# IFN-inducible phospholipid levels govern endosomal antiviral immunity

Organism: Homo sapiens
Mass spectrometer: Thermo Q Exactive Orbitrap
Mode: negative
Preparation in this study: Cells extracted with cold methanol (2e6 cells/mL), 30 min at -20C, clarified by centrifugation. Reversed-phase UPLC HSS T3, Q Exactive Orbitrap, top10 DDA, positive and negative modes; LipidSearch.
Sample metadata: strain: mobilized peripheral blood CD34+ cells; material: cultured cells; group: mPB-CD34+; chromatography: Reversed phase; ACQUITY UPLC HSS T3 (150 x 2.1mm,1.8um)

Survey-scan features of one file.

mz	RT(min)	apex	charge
719.462	7.05	1.6e4	1
209.155	7.05	5.5e3	-
195.103	7.05	4.1e3	-
475.201	7.05	3.8e3	-
301.240	7.05	3.7e3	-
705.446	7.06	1.2e4	-
385.173	7.06	8.0e3	-
416.024	7.06	4.2e3	-
166.993	7.06	3.7e3	-
557.338	7.07	1.3e4	-
168.103	7.07	5.0e3	-
192.856	7.07	4.4e3	-
212.850	7.07	4.4e3	-
244.898	7.07	4.2e3	-
172.098	7.07	4.1e3	-
265.182	7.07	4.0e3	-
271.086	7.07	4.0e3	-
150.067	7.08	1.9e4	-
601.365	7.08	9.8e3	-
645.391	7.08	8.0e3	-
461.154	7.08	6.1e3	-
171.957	7.08	5.8e3	-
262.977	7.08	5.1e3	-
383.145	7.08	4.3e3	-
439.938	7.08	3.9e3	-
661.419	7.09	7.2e3	-
255.247	7.09	6.4e3	-
812.547	7.09	6.2e3	-
295.265	7.09	5.1e3	-
387.028	7.09	4.7e3	-
726.547	7.09	4.0e3	-
397.150	7.09	3.9e3	-
675.435	7.10	1.5e4	1
421.299	7.10	5.0e3	-
425.183	7.10	4.8e3	-
239.872	7.10	4.3e3	-
363.223	7.12	1.2e4	-
192.911	7.12	5.3e3	-
311.151	7.12	5.2e3	-
650.407	7.13	1.8e4	1
179.082	7.13	4.8e3	-
176.859	7.13	4.1e3	-
205.928	7.13	3.9e3	-
303.962	7.13	3.9e3	-
153.092	7.13	3.8e3	-
508.351	7.13	3.7e3	-
402.133	7.14	8.6e3	-
461.100	7.14	4.0e3	-
153.055	7.14	4.0e3	-
384.968	7.14	3.8e3	-
256.201	7.15	4.6e3	-
464.332	7.15	4.6e3	-
211.064	7.15	4.1e3	-
344.980	7.15	4.1e3	-
150.067	7.16	1.4e4	-
413.187	7.16	3.8e3	-
1380.994	7.16	3.7e3	-
431.228	7.17	9.2e3	-
631.409	7.17	8.2e3	-
183.077	7.17	4.5e3	-
403.129	7.17	4.5e3	-
204.114	7.19	3.7e3	-
245.895	7.19	3.7e3	-
236.871	7.20	5.1e3	-
249.078	7.20	4.4e3	-
193.087	7.20	4.0e3	-
664.422	7.21	5.2e3	-
271.193	7.21	4.9e3	-
242.873	7.21	4.3e3	-
271.086	7.21	4.0e3	-
327.255	7.22	1.2e4	-
373.012	7.22	5.2e3	-
317.891	7.22	4.1e3	-
249.150	7.22	4.1e3	-
150.055	7.22	3.7e3	-
197.852	7.23	4.0e3	-
433.336	7.23	3.9e3	-
500.235	7.24	5.7e3	-
289.947	7.24	5.5e3	-
1165.991	7.24	4.1e3	-
1281.003	7.24	3.9e3	-
526.296	7.25	1.5e4	1
685.190	7.25	8.8e3	1
255.089	7.25	5.0e3	-
269.152	7.25	4.3e3	-
397.161	7.25	4.2e3	-
160.978	7.25	3.8e3	-
150.067	7.27	1.5e4	-
283.139	7.27	5.8e3	-
371.157	7.27	4.2e3	-
183.066	7.27	3.8e3	-
307.079	7.27	3.8e3	-
585.367	7.27	1.5e4	1
571.351	7.27	1.1e4	-
253.145	7.27	4.8e3	-
790.559	7.27	4.8e3	-
593.162	7.27	4.5e3	-
748.185	7.27	4.2e3	-
241.120	7.27	4.0e3	-
381.248	7.28	6.2e3	-
